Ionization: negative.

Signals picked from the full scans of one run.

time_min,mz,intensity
8.47,153.877,4.1e0
8.47,163.908,4.1e0
8.48,102.950,2.6e1
8.48,145.934,1.0e1
8.49,134.893,1.6e1
8.49,159.859,5.1e0
8.49,118.987,5.1e0
8.50,163.841,6.1e0
8.50,126.881,4.1e0
8.51,114.933,1.4e1
8.51,183.014,1.3e1
8.51,122.901,5.1e0
8.52,152.901,5.2e0
8.52,150.914,4.8e0
8.52,535.269,4.1e0
8.53,511.263,4.6e0
8.53,272.863,3.0e0
8.56,170.832,1.0e1
8.56,209.831,3.0e0
8.56,229.796,2.0e0
8.57,102.946,2.5e1
8.57,174.874,9.0e0
8.57,123.902,7.1e0
8.57,157.869,6.6e0
8.58,162.847,1.3e1
8.59,146.940,1.6e1
8.59,122.895,8.1e0
8.60,127.870,2.3e1
8.60,147.889,5.1e0
8.60,1111.331,2.0e0
8.61,115.918,3.1e1
8.61,134.892,2.8e1
8.62,206.971,2.4e1
8.62,145.928,1.3e1
8.62,178.843,6.3e0
8.62,648.122,6.1e0
8.63,159.863,1.0e1
8.63,103.919,1.3e1
8.63,981.347,3.0e0
8.64,144.919,1.7e1
8.64,134.985,1.0e1
8.64,135.906,8.0e0
8.65,141.867,1.0e1
8.65,132.899,2.0e0
8.66,215.864,6.1e0
8.67,262.853,1.0e1
8.67,177.849,5.1e0
8.68,102.948,2.3e1
8.68,134.896,1.6e1
8.68,174.877,1.4e1
8.68,187.854,1.1e1
8.68,587.290,2.0e0
8.69,125.922,1.0e1
8.69,1612.179,3.0e0
8.70,195.805,8.2e0
8.70,440.805,3.0e0
8.70,132.899,2.0e0
8.71,168.835,8.0e0
8.73,180.894,6.8e0
8.73,122.899,6.1e0
8.73,129.937,5.1e0
8.73,143.859,5.1e0
8.74,168.839,1.2e1
8.74,118.995,9.1e0
8.74,405.266,8.8e0
8.75,146.937,1.2e1
8.75,178.976,1.1e1
8.75,124.890,3.0e0
8.76,162.837,1.7e1
8.76,631.608,3.0e0
8.77,127.869,1.8e1
8.77,160.839,1.4e1
8.77,128.933,3.0e0
8.78,119.925,4.1e0
8.79,127.873,2.4e1
8.79,134.984,1.6e1
8.79,151.876,9.9e0
8.79,112.989,6.1e0
8.79,134.890,1.3e1
8.79,576.115,4.1e0
8.79,110.948,4.1e0
8.79,179.847,3.9e0
8.79,266.939,2.0e0
8.80,188.840,8.1e0
8.80,210.941,3.0e0
8.82,134.989,1.3e1
8.82,162.980,9.1e0
8.82,171.862,3.0e0
8.83,144.922,1.3e1
8.83,136.895,1.0e1
8.84,170.832,8.1e0
8.84,129.868,6.1e0
8.84,104.928,4.1e0
8.84,577.123,3.0e0
8.85,123.901,6.2e0
8.85,162.839,1.6e1
8.85,141.870,1.0e1
8.85,122.897,7.6e0
8.85,112.985,7.1e0
8.85,176.843,6.1e0
